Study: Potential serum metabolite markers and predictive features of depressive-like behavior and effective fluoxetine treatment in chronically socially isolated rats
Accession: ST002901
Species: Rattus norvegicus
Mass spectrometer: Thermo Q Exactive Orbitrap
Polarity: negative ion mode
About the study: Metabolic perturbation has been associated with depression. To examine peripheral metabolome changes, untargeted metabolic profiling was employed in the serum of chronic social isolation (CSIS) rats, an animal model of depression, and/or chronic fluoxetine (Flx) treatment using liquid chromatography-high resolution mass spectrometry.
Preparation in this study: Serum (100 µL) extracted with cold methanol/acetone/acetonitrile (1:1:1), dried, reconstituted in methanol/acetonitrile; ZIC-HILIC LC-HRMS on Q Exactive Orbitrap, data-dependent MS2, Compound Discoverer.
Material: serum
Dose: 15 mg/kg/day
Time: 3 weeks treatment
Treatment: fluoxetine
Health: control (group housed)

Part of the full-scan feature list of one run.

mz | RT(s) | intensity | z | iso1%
202.120 | 997 | 2.0e5 | - | -
71.014 | 997 | 1.0e5 | - | -
280.091 | 997 | 5.0e4 | - | -
169.076 | 997 | 4.9e4 | - | -
348.141 | 997 | 3.0e4 | - | -
214.084 | 997 | 1.7e4 | - | -
76.012 | 997 | 1.2e4 | - | -
189.125 | 1000 | 3.9e5 | - | -
236.066 | 1000 | 1.4e5 | - | -
253.055 | 1000 | 9.4e4 | - | -
314.008 | 1000 | 3.2e4 | - | -
226.037 | 1000 | 3.1e4 | - | -
174.003 | 1003 | 2.0e5 | - | -
335.157 | 1003 | 4.2e4 | - | -
146.984 | 1003 | 3.0e4 | - | -
86.000 | 1007 | 1.5e5 | - | -
155.875 | 1007 | 1.3e5 | - | -
219.135 | 1007 | 1.1e5 | - | -
187.009 | 1007 | 1.4e4 | - | -
222.050 | 1007 | 1.1e4 | - | -
89.042 | 1010 | 1.4e4 | - | -
89.007 | 1010 | 1.4e4 | - | -
225.100 | 1013 | 4.0e5 | - | -
213.086 | 1013 | 2.6e5 | - | -
128.934 | 1013 | 2.5e5 | - | -
153.113 | 1013 | 2.4e5 | - | -
146.096 | 1013 | 4.8e4 | - | -
277.140 | 1013 | 4.6e4 | - | -
191.105 | 1013 | 3.9e4 | - | -
148.992 | 1013 | 2.2e4 | - | -
289.033 | 1013 | 2.1e4 | - | -
245.023 | 1013 | 2.0e4 | - | -
144.031 | 1013 | 1.5e4 | - | -
236.106 | 1013 | 1.2e4 | - | -
136.053 | 1013 | 1.2e4 | - | -
164.948 | 1013 | 1.2e4 | - | -
196.921 | 1013 | 1.1e4 | - | -
165.057 | 1013 | 1.1e4 | - | -
137.042 | 1013 | 1.0e4 | - | -
261.145 | 1013 | 1.0e4 | - | -
75.009 | 1017 | 3.9e5 | - | -
101.025 | 1017 | 3.8e5 | - | -
61.988 | 1017 | 3.8e5 | - | -
291.028 | 1017 | 3.1e5 | 1 | 10
135.031 | 1017 | 2.4e5 | - | -
391.128 | 1017 | 1.6e5 | 1 | 14
129.977 | 1017 | 1.5e5 | - | -
332.032 | 1017 | 9.8e4 | - | -
293.176 | 1017 | 8.8e4 | 1 | 18
172.959 | 1017 | 7.8e4 | - | -
102.958 | 1017 | 7.6e4 | - | -
281.000 | 1017 | 6.7e4 | - | -
432.131 | 1017 | 6.3e4 | - | -
180.974 | 1017 | 6.1e4 | - | -
140.987 | 1017 | 5.1e4 | - | -
241.086 | 1017 | 4.3e4 | - | -
230.076 | 1017 | 3.9e4 | - | -
281.073 | 1017 | 3.7e4 | - | -
325.162 | 1017 | 3.3e4 | - | -
218.964 | 1017 | 3.1e4 | - | -
217.120 | 1017 | 3.0e4 | - | -
459.116 | 1017 | 2.7e4 | - | -
154.948 | 1017 | 2.6e4 | - | -
275.056 | 1017 | 2.6e4 | - | -
203.057 | 1017 | 2.4e4 | - | -
247.130 | 1017 | 2.3e4 | - | -
145.104 | 1017 | 2.2e4 | - | -
230.997 | 1017 | 2.0e4 | - | -
359.016 | 1017 | 1.7e4 | - | -
270.971 | 1017 | 1.6e4 | - | -
299.042 | 1017 | 1.5e4 | - | -
282.996 | 1017 | 1.5e4 | - | -
363.177 | 1017 | 1.4e4 | - | -
319.063 | 1017 | 1.3e4 | - | -
221.155 | 1017 | 1.3e4 | - | -
338.197 | 1017 | 1.1e4 | - | -
176.057 | 1017 | 1.1e4 | - | -
233.155 | 1017 | 1.0e4 | - | -
146.026 | 1017 | 8.5e3 | - | -
289.140 | 1017 | 8.4e3 | - | -
295.024 | 1017 | 8.4e3 | - | -
89.002 | 1020 | 4.5e4 | - | -
257.112 | 1020 | 2.0e4 | - | -
145.088 | 1020 | 1.4e4 | - | -
272.968 | 1020 | 1.0e4 | - | -
335.055 | 1020 | 9.5e3 | - | -
220.008 | 1023 | 1.3e4 | - | -
94.005 | 1023 | 1.1e4 | - | -
142.983 | 1023 | 9.2e3 | - | -
235.954 | 1023 | 8.4e3 | - | -
269.088 | 1027 | 1.6e5 | 1 | 12
89.017 | 1027 | 3.1e4 | - | -
225.000 | 1027 | 3.0e4 | - | -
211.914 | 1027 | 3.0e4 | - | -
262.989 | 1027 | 2.9e4 | - | -
229.953 | 1027 | 2.0e4 | - | -
197.964 | 1027 | 2.0e4 | - | -
290.172 | 1027 | 1.7e4 | - | -
228.136 | 1027 | 1.4e4 | - | -
77.016 | 1027 | 1.3e4 | - | -
